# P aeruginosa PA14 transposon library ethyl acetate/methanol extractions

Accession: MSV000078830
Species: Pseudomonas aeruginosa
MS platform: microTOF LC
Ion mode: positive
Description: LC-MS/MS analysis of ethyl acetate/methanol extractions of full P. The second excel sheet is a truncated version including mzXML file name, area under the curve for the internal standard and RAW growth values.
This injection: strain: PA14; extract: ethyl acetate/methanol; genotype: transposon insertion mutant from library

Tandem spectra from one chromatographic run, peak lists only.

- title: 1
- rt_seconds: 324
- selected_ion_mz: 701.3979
       mass  height (%)
   169.0435          12
   181.1529           7
   201.0888           5
   211.1287          22
   239.1609           6
   263.0401           6
   315.1038          87
   333.1155          12
   357.1872          10
   385.2273           6
   409.1737          10
   409.2914         100
   410.2979          15
   411.2909           6
   503.2485          26
   504.2542           9
   555.3444          18
   556.3546           7

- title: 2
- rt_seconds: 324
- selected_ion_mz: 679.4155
       mass  height (%)
    85.0271          18
   111.0440           9
   129.0527           8
   135.1149          34
   153.0532           9
   153.1250          98
   154.1310          12
   163.1454          53
   171.0638          13
   171.1345          72
   172.1388           9
   181.1573          80
   199.1660         100
   200.1717          17
   239.0906          19
   257.1007           9
   275.1035          10
   293.1229          11

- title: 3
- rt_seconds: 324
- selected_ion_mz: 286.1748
       mass  height (%)
   146.0533          12
   147.0660          13
   160.0403           5
   161.0499           4
   174.0551           7
   175.0594          39
   176.0647           9
   185.0776           4
   186.0519          65
   187.0574          13
   188.0673          20
   188.9218           3
   189.0782           8
   192.0626           4
   198.0900           4
   200.0686           3
   215.0915           4
   286.1775         100

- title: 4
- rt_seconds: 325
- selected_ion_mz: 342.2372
       mass  height (%)
   146.0543          10
   147.0652           6
   158.0627           6
   159.0688           5
   172.0651           8
   175.0615          20
   176.0586           6
   177.0751           9
   199.0961           6
   229.0924           6
   237.2392           7
   268.1721           6
   284.2848           6
   310.2157           6
   323.3877           6
   324.2167           7
   340.2412           3
   342.2405         100

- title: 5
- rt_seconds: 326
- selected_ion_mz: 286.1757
       mass  height (%)
   107.0871           5
   146.0555          10
   147.0626           9
   162.0550          14
   174.0395           7
   175.0602          68
   176.0642          16
   179.0319           6
   186.0543         100
   187.0568          17
   188.0684          29
   189.0731           7
   200.0685           8
   201.0674           6
   202.0818           8
   214.0929           6
   244.1625           7
   284.3070           5

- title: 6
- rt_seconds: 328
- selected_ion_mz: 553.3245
       mass  height (%)
   147.0734          18
   187.0607          13
   201.0081           9
   211.1303         100
   253.1182          13
   270.1915           8
   276.2394          11
   286.1696           8
   315.1311          14
   333.0314          12
   339.1902          10
   357.1878          48
   358.1883          24
   359.1882          20
   407.2791          67
   408.2802          44
   409.2806          27
   438.2234          13

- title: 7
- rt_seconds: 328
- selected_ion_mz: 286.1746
       mass  height (%)
   146.0611          14
   147.0628           7
   159.0650           8
   174.0550          10
   175.0622          27
   184.0686           4
   186.0536         100
   187.0574           6
   188.0678          21
   189.0839           4
   190.0894           4
   196.0770           4
   200.0686           6
   201.0804           7
   210.1011           4
   217.1444           5
   230.1133           4

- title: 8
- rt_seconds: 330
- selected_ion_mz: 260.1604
       mass  height (%)
   145.0468           7
   146.0602          13
   147.0652           4
   175.0610          25
   176.0671           6
   186.0557           6
   187.0542          11
   188.0728          15
   202.0663           4
   260.1637         100

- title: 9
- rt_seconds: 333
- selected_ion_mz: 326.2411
       mass  height (%)
   127.0415          26
   130.0552          28
   159.0644         100
   167.1162          34
   168.0735          28
   169.0832          29
   170.9950          41
   172.0663          26
   173.0481          30
   186.0882          54
   201.0432          32
   221.1159          31
   235.0934          38
   258.1108          38
   269.1120          31
   272.2267          30
   290.1394          31
   294.9695          32

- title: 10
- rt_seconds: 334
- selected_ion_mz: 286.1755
       mass  height (%)
    88.0686          10
   143.0653          11
   146.0572          23
   147.0622          10
   158.0627          20
   160.0726          15
   172.8173          11
   175.0626         100
   176.0703          10
   186.0539          81
   187.0532          27
   188.0684          42
   189.0715          12
   198.0919          21
   201.0798          17
   203.0824          10
   214.1078          11
   269.1648          11

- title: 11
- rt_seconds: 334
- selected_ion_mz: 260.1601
       mass  height (%)
   146.0543          21
   147.0628          28
   159.0660          28
   175.0617         100
   176.0706          31
   186.0589          28
   189.0708          29
   200.0686          30
   202.1116          34
   209.0853          24
   227.0995          22

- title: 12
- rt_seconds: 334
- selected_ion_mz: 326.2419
       mass  height (%)
   124.9881          12
   153.0541          13
   159.0663          16
   172.0754          15
   173.0770          13
   179.0399          13
   184.0731          27
   185.0777          24
   186.0893          18
   191.0657          13
   198.0451          13
   202.1025          13
   203.1096          14
   207.0991          12
   225.1154          16
   273.1430          16
   323.2272          16
   326.2436         100

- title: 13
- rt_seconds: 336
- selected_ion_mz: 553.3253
       mass  height (%)
   119.0668           5
   169.0445          15
   211.1283          78
   212.1570           6
   260.1486           4
   263.0406           4
   267.1402           4
   274.1664           3
   286.1763           4
   295.0472           4
   357.1881          51
   358.1796           7
   407.2740          54
   408.2832          18
   409.2876          19
   438.2362           4
   487.9308           6
   553.3315         100

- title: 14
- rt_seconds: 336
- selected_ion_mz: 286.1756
       mass  height (%)
   117.0583          11
   120.0426          10
   132.0771          12
   146.0545          33
   147.0679          14
   158.0630          14
   160.0679          10
   168.0741           8
   175.0613         100
   186.0555          82
   188.0684          35
   189.0683          10
   193.0714          10
   198.0813          13
   201.0818           8
   202.0811          10
   226.1212           8
   286.1797          65

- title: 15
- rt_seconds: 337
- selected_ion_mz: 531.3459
       mass  height (%)
    81.0713           6
    95.0823          16
    97.0668           8
   107.0804           6
   119.0885           8
   127.0707           6
   135.1141          25
   137.1284          32
   153.1260         100
   154.1389          10
   161.1337          31
   163.1421          16
   171.1343          38
   172.1420          10
   179.1404          27
   180.1422           6
   181.1558          43
   242.1544          10

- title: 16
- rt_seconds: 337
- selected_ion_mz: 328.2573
       mass  height (%)
   132.8842          10
   159.0643          25
   172.0800          14
   173.0859           8
   184.0734          23
   185.0809          10
   186.0766          10
   198.1082          12
   202.1028           9
   203.0885          10
   217.0314           9
   231.1234           8
   245.1173           8
   253.1143          11
   263.1129           8
   326.2424          82
   326.3866           7
   328.2603         100

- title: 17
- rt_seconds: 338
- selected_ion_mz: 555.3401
       mass  height (%)
   169.0426          13
   187.0531          30
   211.1254          72
   212.1225          15
   237.1436          11
   239.1577          20
   301.1267          13
   313.0976          18
   357.1921          38
   358.1862          21
   383.2010          20
   384.2192          10
   385.2112          20
   407.2830          62
   409.2906         100
   410.2929          25
   412.2906          11
   553.3333          70

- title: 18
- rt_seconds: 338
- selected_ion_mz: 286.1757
       mass  height (%)
   146.0587           9
   147.0657           9
   158.0552           6
   174.0502           5
   175.0611          68
   186.0546          66
   187.0608           6
   188.0663          19
   189.0747          10
   190.0895           6
   196.0682           7
   198.0849           7
   200.1024           9
   202.0851          16
   215.0922           5
   270.1811           7
   284.1997           7
   286.1783         100

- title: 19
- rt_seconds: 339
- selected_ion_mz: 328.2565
       mass  height (%)
   159.0637          19
   165.0961           8
   168.0743           7
   184.0751          20
   185.0801          28
   186.0931          26
   186.2074          10
   198.0906          21
   199.0787           9
   200.1054          11
   209.0768          10
   211.0910           9
   231.0922           8
   245.1099          14
   249.1383          11
   274.1457           7
   325.2485           8
   326.2464         100

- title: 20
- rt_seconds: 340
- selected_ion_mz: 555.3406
       mass  height (%)
   111.0750           6
   135.1130           6
   169.0464           6
   184.0740           6
   211.1295          61
   239.1550          12
   328.2450           6
   357.1885          54
   358.1940          16
   359.1768           7
   375.2514           6
   385.2257          20
   407.2717          16
   409.2899          69
   410.2922          17
   451.3045           7
   553.3328          18
   555.3486         100

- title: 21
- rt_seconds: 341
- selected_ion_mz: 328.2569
       mass  height (%)
   128.9825           9
   159.0636          39
   160.0653           9
   172.0757          17
   173.0820           9
   184.0761          41
   185.0810          33
   186.0859           9
   188.0651           7
   198.0941          16
   206.0282           9
   237.1128          12
   246.1393           8
   283.1480           8
   287.1091          11
   291.1413          12
   325.3295           8
   326.2477         100

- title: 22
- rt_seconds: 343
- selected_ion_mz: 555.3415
       mass  height (%)
   154.1292           4
   169.0408           9
   211.1283          58
   212.1391           7
   239.1613          22
   240.1753           4
   260.1648           6
   263.0414           5
   305.1185           8
   309.0954           5
   314.0914           8
   357.1880         100
   358.1891          12
   385.2169          30
   391.2790           7
   409.2913          74
   410.2960          12
   411.2567           5

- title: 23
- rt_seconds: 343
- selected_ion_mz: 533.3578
       mass  height (%)
    79.0526           5
    85.0212           5
   107.0873           5
   121.0969          11
   135.1152          42
   140.1154           5
   153.1259          70
   163.1454         100
   164.1524           4
   171.1359          42
   181.1564          54
   182.1577          18
   199.1666          29
   200.1709           5
   317.3421           4

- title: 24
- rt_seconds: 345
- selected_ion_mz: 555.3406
       mass  height (%)
   165.1534           5
   169.0494           9
   173.0191           5
   187.0561          11
   189.0101           5
   211.1321          61
   212.1260           8
   237.1222           6
   239.1603          28
   297.0549           5
   313.0977          13
   352.3111           6
   357.1901          81
   358.1848           5
   385.2238          30
   409.2910         100
   410.2953          10
   411.3005           8

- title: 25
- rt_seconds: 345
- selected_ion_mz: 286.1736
       mass  height (%)
   146.0592          15
   159.0706           6
   172.0729          12
   174.0467          10
   175.0599          50
   176.0528           8
   186.0550          82
   187.0560          16
   188.0698          23
   200.1054           6
   201.0790          10
   202.0851          19
   204.8584           5
   214.0930           8
   241.2233           8
   242.1350           9
   245.1598           6
   286.1775         100

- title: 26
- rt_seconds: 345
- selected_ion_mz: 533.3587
       mass  height (%)
    69.0691           5
    83.0855           6
    97.0926          12
   107.0844          13
   111.0797           6
   121.0997          14
   125.1311           5
   135.1164          33
   137.1344          15
   143.1039           6
   153.1264         100
   154.1306           7
   163.1480          67
   164.1496          15
   171.1344          24
   181.1572          93
   182.1554           7
   199.1672          74

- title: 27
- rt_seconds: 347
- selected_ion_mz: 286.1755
       mass  height (%)
   105.0716           7
   118.0675           8
   131.0829          10
   146.0624           8
   147.0708          22
   174.0478           8
   175.0608          51
   176.0676          27
   186.0518         100
   187.0572          30
   188.0705          25
   189.0797           7
   192.0721           7
   198.0905          15
   200.0646          12
   202.0822          15
   203.0921           8
   268.2147           9

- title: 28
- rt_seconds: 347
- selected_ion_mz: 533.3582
       mass  height (%)
    67.0551           7
    81.0680           7
    83.0849          12
    93.0669           7
    97.0655          10
   101.0596           8
   107.0849           8
   111.1097          12
   129.0908           9
   135.1158          21
   139.1045           7
   153.1261         100
   154.1327           7
   163.1442          86
   171.1351          31
   181.1596          96
   199.1693          82
   200.1685          11

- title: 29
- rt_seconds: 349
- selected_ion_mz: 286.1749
       mass  height (%)
   146.0568          12
   147.0681           9
   161.0421           6
   168.0741           8
   175.0573          60
   176.0713           6
   186.0565          59
   187.0574          11
   188.0691          18
   189.0711           7
   201.0867          12
   202.0868          17
   209.0857           5
   228.1001           7
   241.1536           5
   270.2016           5
   284.3283           5
   286.1784         100

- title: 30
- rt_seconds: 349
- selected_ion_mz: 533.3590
       mass  height (%)
    83.0857           5
   107.0852          13
   111.1087           6
   121.0995           8
   125.0970           7
   135.1150          17
   136.1164           9
   153.1264         100
   154.1264           5
   163.1458          60
   164.1522           8
   171.1374          49
   181.1576          57
   182.1608           6
   199.1658          47
   200.1717           5

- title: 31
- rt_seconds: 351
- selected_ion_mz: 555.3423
       mass  height (%)
   111.0812           3
   187.0574           8
   209.0761           3
   211.1297          33
   212.1289           3
   222.0368           3
   229.1367           4
   239.1631           6
   270.1802           3
   318.0679           3
   357.1872          53
   358.1922           9
   359.1751           3
   385.2198           8
   409.2906          34
   410.3029          13
   537.3483           5
   555.3453         100

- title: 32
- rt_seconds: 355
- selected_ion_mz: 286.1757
       mass  height (%)
   105.0520           9
   119.0809           6
   146.0641           7
   147.0656           9
   174.0567          18
   175.0633         100
   184.0628          10
   186.0539          53
   187.0606          16
   188.0677          29
   200.0694          12
   201.0770           7
   202.0849          39
   231.7928           9
   244.1227          10

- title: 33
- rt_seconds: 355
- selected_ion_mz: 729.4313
       mass  height (%)
    83.0461           7
   170.0551           8
   181.0504           9
   195.1408           7
   239.1583          41
   315.1038          57
   316.1123           9
   333.1066          17
   334.1256           6
   363.1737           6
   376.8574           8
   385.2114          14
   437.3232          58
   438.3266          27
   479.3518           6
   531.2767          25
   583.3838          25
   729.4416         100

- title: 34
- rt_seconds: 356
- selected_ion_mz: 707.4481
       mass  height (%)
   129.0766           6
   143.1038           5
   153.1289           7
   157.0494           5
   163.1476          28
   171.1388          21
   181.1581          50
   182.1554           8
   191.1849           5
   199.1687         100
   200.1709           7
   209.1871           8
   213.0718           6
   227.1929           7
   239.0926          14
   257.0962           9
   258.1017           5
   397.3363           5

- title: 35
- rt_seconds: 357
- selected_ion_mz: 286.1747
       mass  height (%)
   119.0740           9
   120.0428           8
   120.0987           8
   130.0632          11
   146.0578          18
   147.0668          10
   159.0666          12
   172.0729           9
   174.0519          24
   175.0611          57
   183.0632           9
   184.0650           8
   186.0536         100
   187.0635          15
   188.0680          18
   200.0693           9
   202.0760          12
   284.2964          11

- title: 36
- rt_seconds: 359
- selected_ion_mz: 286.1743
       mass  height (%)
   146.0584          17
   147.0685          12
   159.0582           8
   162.0466          10
   175.0599          62
   176.0757           9
   186.0542          78
   187.0505          16
   188.0645          22
   189.0797          37
   200.0771           9
   201.0800          27
   203.0826           9
   212.1105          13
   213.1329           8
   230.1165          10
   242.2039           8
   286.1768         100

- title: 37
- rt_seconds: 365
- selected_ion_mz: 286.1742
       mass  height (%)
   104.0551           7
   109.1021           5
   119.0674           6
   146.0621          18
   147.0738           6
   148.0727           7
   174.9112           6
   175.0600          47
   176.0714           9
   184.0741          13
   186.0539         100
   187.0697           8
   188.0647           7
   198.0690           8
   200.0663           7
   201.0810           7
   202.0856          20
   244.1335           7

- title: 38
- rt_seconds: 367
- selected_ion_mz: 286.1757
       mass  height (%)
   146.0596           5
   147.0736           7
   172.0815           6
   175.0612          32
   185.0872           4
   186.0529         100
   187.0595           6
   188.0667          25
   189.0768           6
   201.0536           8
   202.0820           6
   213.0965           7
   215.0855           5
   270.1186           7
   286.1795          73

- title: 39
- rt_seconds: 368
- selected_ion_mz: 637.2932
       mass  height (%)
   147.1123          31
   163.0103          10
   260.1545           7
   260.9880           9
   288.1902           7
   313.2673           9
   337.0149          30
   351.1758           7
   362.2640           8
   393.0809          29
   408.1983           8
   413.1200          10
   469.1190          12
   525.1785          35
   526.1871           6
   581.2413         100
   582.2394          15
   637.3004          12

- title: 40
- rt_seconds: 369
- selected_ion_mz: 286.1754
       mass  height (%)
   122.0623          16
   129.0543          13
   146.0601          29
   147.0653          15
   155.0797          11
   174.0577          26
   175.0618          91
   186.0566         100
   187.0515          57
   188.0707          38
   198.0811          17
   200.0625          28
   201.0799          11
   202.0812          17
   244.1620          10
   251.1135          16

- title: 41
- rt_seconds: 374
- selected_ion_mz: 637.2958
       mass  height (%)
   147.1222           8
   163.0225           5
   187.0175           4
   239.0476          17
   283.1159           4
   295.1139           4
   337.0232          63
   338.0296           7
   351.1743           6
   393.0849          46
   469.1106           7
   525.1761          32
   526.1769           7
   581.2430         100
   582.2390          20
   583.2539           7

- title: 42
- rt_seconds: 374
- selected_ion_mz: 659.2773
       mass  height (%)
   243.1681           6
   286.1810           6
   336.2038           6
   352.2758           6
   371.1752           7
   506.8827           6
   581.2266           8
   582.2413           6
   659.2872         100

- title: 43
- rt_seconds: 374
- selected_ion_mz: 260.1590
       mass  height (%)
   104.0420          33
   119.0742          23
   130.0707          30
   146.0603          87
   147.0710          55
   175.0572         100
   186.0557          44
   188.0686          62
   190.0899          24
   258.1376          44

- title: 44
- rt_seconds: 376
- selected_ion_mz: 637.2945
       mass  height (%)
   141.0704          12
   147.1139          38
   158.9620          10
   159.0665           7
   189.1677           7
   239.0420          20
   260.9875           8
   286.1696          13
   312.3084           8
   337.0240          48
   356.0058           7
   393.0760          41
   394.1010           8
   470.1297          13
   525.1824          24
   581.2393         100
   582.2458          18
   637.3001          18

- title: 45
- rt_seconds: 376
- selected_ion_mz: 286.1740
       mass  height (%)
   146.0573          28
   147.0656          13
   148.0723          11
   159.0707          10
   162.0551          11
   175.0616          80
   186.0542         100
   187.0658          15
   188.0723          54
   189.0757           9
   201.0713          26
   213.9810          10
   214.0836          13
   215.0921          14
   216.0936          12
   256.1393          10
   272.1965          24

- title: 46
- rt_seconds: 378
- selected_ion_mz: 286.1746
       mass  height (%)
   105.0454          11
   117.0584           9
   129.0545          13
   130.0630          12
   144.0815          11
   146.0543          34
   159.0584           9
   175.0634          68
   184.0821          13
   186.0544         100
   187.0638          28
   188.0690          31
   189.0712          13
   197.0958          12
   198.0904          24
   199.0965           9
   202.0869          13
   232.1714          10

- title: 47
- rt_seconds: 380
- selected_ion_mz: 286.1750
       mass  height (%)
    70.0636          10
   110.0632           8
   174.0567           8
   175.0622          52
   176.0667          12
   177.0510           7
   186.0543         100
   187.0632           7
   188.0691          17
   190.0871           7
   198.1004           8
   200.0764          11
   202.0859          12
   214.0939           9
   218.1234           7
   230.1470           8
   272.2010          12
   284.2917          10

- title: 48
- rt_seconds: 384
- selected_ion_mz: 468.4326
       mass  height (%)
    83.0810          10
   120.0428           9
   130.1504           6
   184.1774           6
   191.0839           6
   259.9382          10
   302.1855           9
   311.2921          52
   328.3294          16
   352.3828           7
   368.3489         100
   369.3540          33
   412.3886          11
   450.4103          10
   466.3090           7

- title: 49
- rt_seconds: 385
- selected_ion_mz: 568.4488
       mass  height (%)
   102.0875           6
   123.1142           8
   267.0051           7
   282.1508           9
   286.1886          14
   288.2005           9
   294.0571          58
   311.3019           9
   312.2859           6
   327.0328           8
   368.3523         100
   369.3611          12
   370.3521           7
   394.3577           6
   454.3557           6
   471.4437           6
   565.5597           6
   568.4487          17

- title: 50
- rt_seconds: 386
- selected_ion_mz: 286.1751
       mass  height (%)
   146.0522           9
   147.0618          12
   157.0797           5
   159.0690           5
   171.0626           6
   174.0560           5
   175.0639          31
   176.0620          11
   186.0525          69
   187.0608          14
   188.0707          22
   189.0738          10
   200.0739           8
   230.1074           6
   273.2177           7
   284.1939           7
   284.2932          12
   286.1791         100

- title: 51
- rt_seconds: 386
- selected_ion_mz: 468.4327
       mass  height (%)
   102.0876          12
   128.1006           9
   158.8094           7
   184.1689           6
   228.1005           6
   289.0020           5
   297.2637           7
   311.2898          32
   312.2960          18
   313.2895           4
   328.3164          20
   368.3504         100
   369.3531          14
   394.3563           4
   411.4111           6
   465.3049           6
   468.4385          36

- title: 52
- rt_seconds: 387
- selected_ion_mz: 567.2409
       mass  height (%)
   123.1143          12
   149.1292           8
   163.1444           9
   196.0861          12
   200.0423           9
   238.0065           8
   244.1329          11
   247.2403           8
   283.0725           8
   294.0583         100
   295.0563          18
   310.3066          22
   311.2895          18
   339.2961          11
   368.3503          64
   369.3517          16
   509.2527          10
   567.2454          26

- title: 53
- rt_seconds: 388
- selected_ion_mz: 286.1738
       mass  height (%)
   143.0888          13
   144.0818          13
   146.0589          14
   147.0658          16
   158.0634          11
   172.0730          12
   175.0617          49
   175.1555          15
   184.0777          13
   186.0542         100
   188.0713          56
   189.0716          25
   200.0744          20
   201.0866          20
   202.0868          21
   231.1143          12
   232.9301          12
   284.2973          18

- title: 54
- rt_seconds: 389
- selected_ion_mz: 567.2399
       mass  height (%)
    95.0825           6
   121.0998           8
   199.1509           7
   207.0541           8
   247.2405           7
   267.0679           7
   268.1629           8
   294.0601         100
   295.0677          30
   296.0903           6
   297.2749           8
   307.0143           6
   311.2944          15
   312.2976           7
   368.3570          61
   369.3531           9
   375.1894           8
   385.4075           6

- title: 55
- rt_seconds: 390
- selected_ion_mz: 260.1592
       mass  height (%)
   146.0565           4
   159.0640           4
   175.0585          27
   176.0672           5
   188.0676          15
   189.0709           6
   258.1565           5
   260.1617         100

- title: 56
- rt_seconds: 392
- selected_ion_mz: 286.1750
       mass  height (%)
   133.0570           6
   147.0700          11
   158.0468           8
   175.0625          43
   176.0672           6
   186.0533          46
   187.0546          12
   188.0694          13
   190.0714           6
   196.0677           8
   198.0811           7
   200.0681           7
   202.0886           5
   216.1025           5
   218.1407           8
   230.1164           6
   284.2909          17
   286.1784         100

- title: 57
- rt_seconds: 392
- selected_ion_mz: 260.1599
       mass  height (%)
   146.0575           6
   147.0608           5
   158.0628           4
   159.0662           6
   175.0615          36
   186.0470           9
   188.0675          10
   189.0709           5
   258.1506          14
   260.1637         100

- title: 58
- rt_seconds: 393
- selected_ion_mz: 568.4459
       mass  height (%)
   123.1139           6
   150.1112           7
   198.0991           7
   209.1961           9
   236.0529           7
   270.1804           6
   282.2957          10
   284.1737          12
   288.1999          10
   294.0675           7
   311.2894          17
   312.2998          10
   368.3496         100
   370.3550          13
   394.3603           7
   481.2509           7
   525.3000          13
   550.3708           7

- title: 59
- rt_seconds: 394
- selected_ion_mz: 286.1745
       mass  height (%)
   130.0557          11
   146.0587          10
   147.0626          17
   158.0790           6
   160.0728           8
   174.0516          12
   175.0605          65
   176.0630          16
   184.0766           7
   186.0556          47
   187.0546          21
   188.0646          55
   198.0903           6
   200.0780           7
   201.0710           7
   202.0831          14
   284.2894          15
   286.1761         100

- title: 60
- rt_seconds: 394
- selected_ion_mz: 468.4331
       mass  height (%)
    95.0823           8
   102.0874           9
   158.1110          10
   217.1817          14
   249.0573           9
   311.2930          66
   312.2967          12
   313.3001          11
   314.1017           9
   315.0854          12
   328.3206          22
   329.3188           9
   333.2636          10
   366.3387           9
   368.3525         100
   369.3510          20
   412.3691           8
   468.4393          46

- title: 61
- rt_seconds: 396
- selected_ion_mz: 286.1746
       mass  height (%)
   133.0603           6
   146.0614          15
   147.0641           8
   159.0740          12
   160.0805           8
   161.0417           6
   167.1411           6
   172.0805           9
   175.0568          52
   183.0624           7
   186.0526         100
   187.0550          11
   188.0656          34
   192.0713           7
   200.0650          28
   201.0706           7
   204.1009           7
   286.1777          89

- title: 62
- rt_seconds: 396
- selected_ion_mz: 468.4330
       mass  height (%)
    96.0854          11
   116.0533           7
   240.9946           9
   246.1879           6
   267.2645           8
   269.2796           7
   311.2937          79
   312.2986          19
   313.2994           7
   316.1152           7
   328.3331           8
   329.3296          10
   368.3484         100
   369.3668          11
   370.3506          10
   425.2814           6
   468.4348          29

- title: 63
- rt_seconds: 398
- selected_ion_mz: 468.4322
       mass  height (%)
    85.0621          10
   102.0916          22
   109.0950           9
   116.0535           9
   128.1050           9
   184.1684          11
   286.2338           8
   306.0759          13
   311.2886          81
   312.2949          16
   328.3198          35
   329.3179          12
   368.1575           7
   368.3536         100
   369.3607          28
   402.7033          15
   424.2706           8
   426.2810           5

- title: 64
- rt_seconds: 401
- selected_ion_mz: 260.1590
       mass  height (%)
   116.0600           7
   146.0568          13
   147.0623          23
   148.0716           6
   172.0720          12
   175.0610          57
   176.0669          13
   186.0036          11
   187.0599          16
   188.0660           8
   189.0656           8
   190.0886           7
   258.1356           8
   260.1582         100

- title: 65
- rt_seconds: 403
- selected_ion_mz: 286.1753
       mass  height (%)
   129.0681           8
   133.0524           8
   144.0728           6
   146.0545          53
   162.0557          14
   175.0617          62
   185.0855          10
   186.0562          74
   187.0527          12
   188.0655          20
   189.0825          17
   192.0706           6
   203.0906           9
   214.0784          14
   242.1133           8
   270.1476           8
   284.3211          15
   286.1752         100

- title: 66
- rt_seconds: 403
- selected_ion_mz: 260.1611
       mass  height (%)
   146.0577           7
   147.0670          32
   159.0573           9
   169.1242           7
   173.0680          10
   175.0588          66
   176.0748          14
   186.0535           5
   188.0670          17
   189.0787           7
   258.1367           9
   260.1629         100

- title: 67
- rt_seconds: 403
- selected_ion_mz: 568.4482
       mass  height (%)
    95.0817           7
   123.1203          18
   311.2946          29
   312.2936          14
   313.3095           7
   314.1902          10
   368.3524         100
   369.3522          12
   370.3536           8
   383.1855          10
   417.0774          10
   450.4204           8
   481.2624           7
   511.2645           8
   525.3149          15
   534.2030          10
   565.4241           7
   568.4505          22

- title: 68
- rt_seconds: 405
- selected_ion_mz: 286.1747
       mass  height (%)
   117.0718           4
   146.0542           7
   174.0483          13
   175.0627          57
   176.0585           7
   181.0756           5
   183.0711           5
   184.0730           5
   186.0524          71
   187.0556           8
   188.0647          12
   189.0707           4
   198.0934           5
   200.0637           5
   202.0752           8
   212.1380           4
   216.0929           5
   286.1781         100

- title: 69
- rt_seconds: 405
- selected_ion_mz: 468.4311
       mass  height (%)
    85.1031           8
   102.0936          14
   110.0957           7
   116.0511           9
   157.0864           8
   172.1108          38
   184.1681           9
   208.0633           7
   270.2325           8
   311.2899          62
   312.3014          11
   313.3024           7
   328.3210          20
   342.3191           7
   368.3464         100
   369.3660           8
   395.1653          10
   468.4376          32

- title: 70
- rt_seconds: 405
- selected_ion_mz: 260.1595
       mass  height (%)
   146.0576           6
   148.0718           6
   159.0660          12
   173.0771           6
   175.0630          44
   176.0689           6
   177.0665           5
   186.0530           4
   188.0640           5
   189.0707           7
   200.0686           5
   202.2021           6
   244.1618           4
   258.1541           5
   260.1593         100

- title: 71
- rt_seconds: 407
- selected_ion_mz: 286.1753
       mass  height (%)
   133.0462           7
   145.1549           7
   146.0549           9
   147.0658          13
   159.0667           5
   169.1920           6
   172.0780           5
   175.0623          40
   177.0673           6
   178.0526           6
   186.0556          44
   187.0659           6
   188.0719           9
   199.0609           6
   200.0668           8
   202.0761           5
   254.1133           6
   286.1789         100

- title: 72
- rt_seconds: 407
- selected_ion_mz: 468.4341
       mass  height (%)
    85.0682          10
   102.0900          15
   116.0469          10
   172.1163          20
   178.1292           7
   184.1689          20
   203.1468           9
   211.0911           9
   311.0785           6
   311.2888          49
   313.2896           7
   328.3197          29
   329.3278           6
   368.2273           4
   368.3512         100
   369.3540          28
   425.2980           6

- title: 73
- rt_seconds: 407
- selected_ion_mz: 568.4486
       mass  height (%)
   110.0762          10
   123.1143          27
   151.1444           6
   229.1512           7
   239.1488           7
   241.1442           8
   247.1702           9
   283.2765           7
   291.1192          14
   300.1945           7
   311.2930          15
   313.3573           7
   363.2836           7
   368.1598           7
   368.3510         100
   369.3437          17
   511.2688           7
   525.2725           7

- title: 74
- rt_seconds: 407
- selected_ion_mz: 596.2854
       mass  height (%)
    80.0531          72
   102.0941         100
   170.0637          57
   175.0711          78
   184.8876          52
   198.0549          80
   217.1540          50
   250.1758          60
   288.1900          47
   296.1987          65
   311.3069          60
   396.3845          82
   441.2047          67
   450.1266          47
   472.3858          57
   499.2758          60
   577.4056          50
